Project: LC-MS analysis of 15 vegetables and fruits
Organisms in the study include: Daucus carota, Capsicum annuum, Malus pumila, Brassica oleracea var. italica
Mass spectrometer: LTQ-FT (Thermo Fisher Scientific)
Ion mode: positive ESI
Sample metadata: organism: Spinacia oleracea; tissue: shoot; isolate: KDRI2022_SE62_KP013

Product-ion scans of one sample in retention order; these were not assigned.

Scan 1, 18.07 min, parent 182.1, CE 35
strong (>30%): 164.9
medium (5-30%): 135.9

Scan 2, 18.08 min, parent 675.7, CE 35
strong (>30%): 412.7 445.9 493.8 512.9 576.6 640.1 657.0
medium (5-30%): 471.0 629.9 657.9

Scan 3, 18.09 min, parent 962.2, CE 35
strong (>30%): 944.6
medium (5-30%): 462.0 858.7

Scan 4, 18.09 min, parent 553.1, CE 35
strong (>30%): 402.7 455.1 493.0
medium (5-30%): 195.2 240.3 252.6 341.1 360.9 363.3 371.9 376.0 405.3 418.9 420.9 423.9 431.2 447.1 449.0 464.0 506.8 534.6
weak (<5%): 258.8 308.7 364.3 387.1 422.6 521.0

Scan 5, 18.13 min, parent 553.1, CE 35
strong (>30%): 321.9 327.1 353.1 371.8 376.7 403.0 424.1 444.5 455.0 480.0 488.1 490.1 493.0 521.6 535.2
medium (5-30%): 337.0 349.9 363.3 377.8 387.1 390.9 465.2 480.8 482.2 493.9 535.9

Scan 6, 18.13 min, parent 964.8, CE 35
strong (>30%): 835.4

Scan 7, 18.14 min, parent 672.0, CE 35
strong (>30%): 467.1 481.3 537.5 595.6 627.7 653.5 654.4
medium (5-30%): 498.4 521.3 529.8 565.0 612.0

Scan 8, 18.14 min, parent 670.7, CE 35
strong (>30%): 437.3 442.0 481.1 488.7 519.4 541.2 542.1 577.1 597.8 616.1
medium (5-30%): 489.8 635.3

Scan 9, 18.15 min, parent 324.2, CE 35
strong (>30%): 268.1 269.1
medium (5-30%): 96.8 145.0 213.1 307.0
weak (<5%): 163.0 212.3 227.1 233.1 279.1 289.0

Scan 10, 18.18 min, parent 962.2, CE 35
strong (>30%): 902.0

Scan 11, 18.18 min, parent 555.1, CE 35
strong (>30%): 537.0
medium (5-30%): 274.6 276.0 310.1 361.0 363.2 364.1 365.0 374.1 379.0 395.2 402.9 424.9 426.1 438.2 457.1 495.2
weak (<5%): 298.1 377.0 492.8 511.5 518.5 520.3 527.2

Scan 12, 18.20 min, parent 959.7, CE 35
strong (>30%): 861.1
medium (5-30%): 778.5

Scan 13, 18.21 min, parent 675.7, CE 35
strong (>30%): 309.1 460.4 494.0 494.8 499.1 530.8 545.9 577.1
medium (5-30%): 500.0 544.8 569.0 614.3 615.1

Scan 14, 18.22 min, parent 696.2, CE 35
strong (>30%): 314.5 384.7 460.3 496.8 504.3 514.0 515.0 545.9 574.8 591.7 592.8 597.8 606.0 626.5 677.8 678.8
medium (5-30%): 466.2 628.7

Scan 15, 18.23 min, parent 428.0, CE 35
strong (>30%): 135.9 348.2
medium (5-30%): 299.1 409.7 410.4
weak (<5%): 172.5 173.2 196.0 225.1 232.0 244.0 245.2 247.0 254.0 265.2 272.2 276.0 287.2 287.9 296.5 298.2 307.0 314.7 318.7 322.1 330.2 341.1 353.0 366.2 368.3 380.2 391.5 398.5 411.4

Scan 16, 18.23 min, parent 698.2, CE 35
strong (>30%): 325.1 497.2 516.8 569.0 601.0 627.0 649.3
medium (5-30%): 243.0 254.9 269.0 277.9 307.1 309.1 314.8 319.0 326.5 337.2 347.6 403.3 480.4 481.4 499.4 506.0 508.9 567.9 580.2 600.2 659.9 680.1 681.4
weak (<5%): 274.7

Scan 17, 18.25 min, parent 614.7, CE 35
strong (>30%): 485.1 570.6 597.2
medium (5-30%): 356.1 382.0 410.2 411.0 412.2 423.0 429.4 433.1 434.1 449.2 472.8 481.7 484.2 486.1 500.3 516.1 552.7 568.9 594.8 596.1
weak (<5%): 217.0 328.1 332.0 355.3 477.9 542.8

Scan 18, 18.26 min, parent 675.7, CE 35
strong (>30%): 428.2 450.0 475.1 488.0 494.2 545.7
medium (5-30%): 317.3 457.3 479.3 483.3 495.1 514.4 544.8 585.0 631.4 658.1

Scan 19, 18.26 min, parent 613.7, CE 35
strong (>30%): 355.1 432.1 484.1 485.2 567.7 595.3 596.1
medium (5-30%): 244.1 257.2 270.9 283.1 364.3 384.6 396.6 409.3 415.3 421.1 431.1 433.0 438.7 451.5 481.1 525.7 539.2 567.1 569.7 577.3 578.3 593.8 596.7
weak (<5%): 300.0

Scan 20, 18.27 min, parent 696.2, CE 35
strong (>30%): 314.7 346.2 486.3 504.0 515.0 545.5 597.9 603.4 669.5 677.5
medium (5-30%): 232.6 471.2 506.8 510.1 678.4

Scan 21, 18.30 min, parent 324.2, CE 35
strong (>30%): 268.1
weak (<5%): 212.1

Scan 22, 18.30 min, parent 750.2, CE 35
strong (>30%): 254.0 509.0 529.1 556.7 567.9 568.6 569.5 620.8 630.4 676.7 707.1 713.3
medium (5-30%): 428.3 437.2 484.3 616.4 618.2

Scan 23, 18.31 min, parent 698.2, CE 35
strong (>30%): 255.1 325.1 326.8 365.1 516.7
medium (5-30%): 257.0 268.9 275.3 289.1 307.2 309.0 314.4 315.1 342.9 347.3 364.1 376.9 420.6 438.3 522.2 532.1 546.3 600.3 623.8 625.9 627.1 662.3
weak (<5%): 357.2

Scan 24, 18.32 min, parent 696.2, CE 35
strong (>30%): 413.1 513.5 514.9
medium (5-30%): 306.4 307.0 316.0 343.0 365.3 423.0 469.0 498.8 545.2 559.4 567.2 598.0 607.6 619.8 621.3 678.1

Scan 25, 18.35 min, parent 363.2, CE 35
strong (>30%): 182.0
medium (5-30%): 165.0 345.0
weak (<5%): 135.9 146.8 241.1 242.4 259.1 290.8 317.3 327.3 332.8 346.2 347.2 348.2

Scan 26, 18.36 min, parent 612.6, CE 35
strong (>30%): 355.3 431.1 483.0 484.2 513.8 568.5
medium (5-30%): 334.0 356.1 365.3 402.9 419.2 420.7 441.1 449.5 481.9 541.1 547.7 551.0 566.5 594.3 595.4 596.4
weak (<5%): 356.9 538.2 540.3

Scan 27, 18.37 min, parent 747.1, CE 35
strong (>30%): 338.8 519.3 564.7 566.1 648.8 726.1
medium (5-30%): 607.1 666.5

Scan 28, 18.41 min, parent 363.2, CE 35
strong (>30%): 182.0
medium (5-30%): 165.0
weak (<5%): 135.9 147.0 183.0 223.0 317.0 345.1

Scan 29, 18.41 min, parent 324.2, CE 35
strong (>30%): 268.1
weak (<5%): 212.1

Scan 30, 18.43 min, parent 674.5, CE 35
strong (>30%): 428.0 483.3 497.8 509.5 545.1 601.1 657.1
medium (5-30%): 303.0 366.3 464.5 492.1 493.1 495.1 640.5

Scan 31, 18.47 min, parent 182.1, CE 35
strong (>30%): 164.9
medium (5-30%): 135.9

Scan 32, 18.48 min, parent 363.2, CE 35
strong (>30%): 181.9
medium (5-30%): 165.0
weak (<5%): 136.0 147.1 317.2 344.9 345.9

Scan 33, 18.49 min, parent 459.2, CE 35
strong (>30%): 259.9 277.9
medium (5-30%): 182.0 309.0 394.4 412.0 441.1
weak (<5%): 165.1 177.0 194.0 224.1 237.1 251.2 258.4 278.6 291.3 316.1 343.3 369.1 399.3 413.2 416.3 442.1

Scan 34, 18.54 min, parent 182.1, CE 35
strong (>30%): 164.9
medium (5-30%): 135.9

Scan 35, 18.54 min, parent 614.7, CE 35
strong (>30%): 433.0 463.1 484.0 485.1
medium (5-30%): 182.1 196.4 258.1 341.1 355.1 371.1 405.1 409.9 411.3 422.2 423.2 434.1 466.2 486.3 504.3 509.4 517.2 539.0 569.7 573.5 597.2
weak (<5%): 596.4

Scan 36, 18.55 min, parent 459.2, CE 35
strong (>30%): 259.9 278.0
medium (5-30%): 177.1 182.0 194.0 241.9 277.2 279.1 330.2 369.1 387.2 413.1 442.2
weak (<5%): 136.0 165.0 224.1 283.2 309.4 325.0 348.0 354.0 357.1 360.6 370.4 384.4 402.4 423.3 427.3 429.5 430.8 441.2

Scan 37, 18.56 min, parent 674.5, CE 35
strong (>30%): 412.9 493.1 657.0
medium (5-30%): 410.3 455.1 511.0 512.0 544.1

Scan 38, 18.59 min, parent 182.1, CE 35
strong (>30%): 164.9
medium (5-30%): 136.0

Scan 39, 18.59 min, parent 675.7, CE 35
strong (>30%): 493.3 618.1 640.7
medium (5-30%): 243.0 257.8 333.0 476.9 489.4 494.7 499.0 511.8 555.3

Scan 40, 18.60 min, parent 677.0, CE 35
strong (>30%): 496.0
medium (5-30%): 219.0 495.4 502.5 579.2 658.2
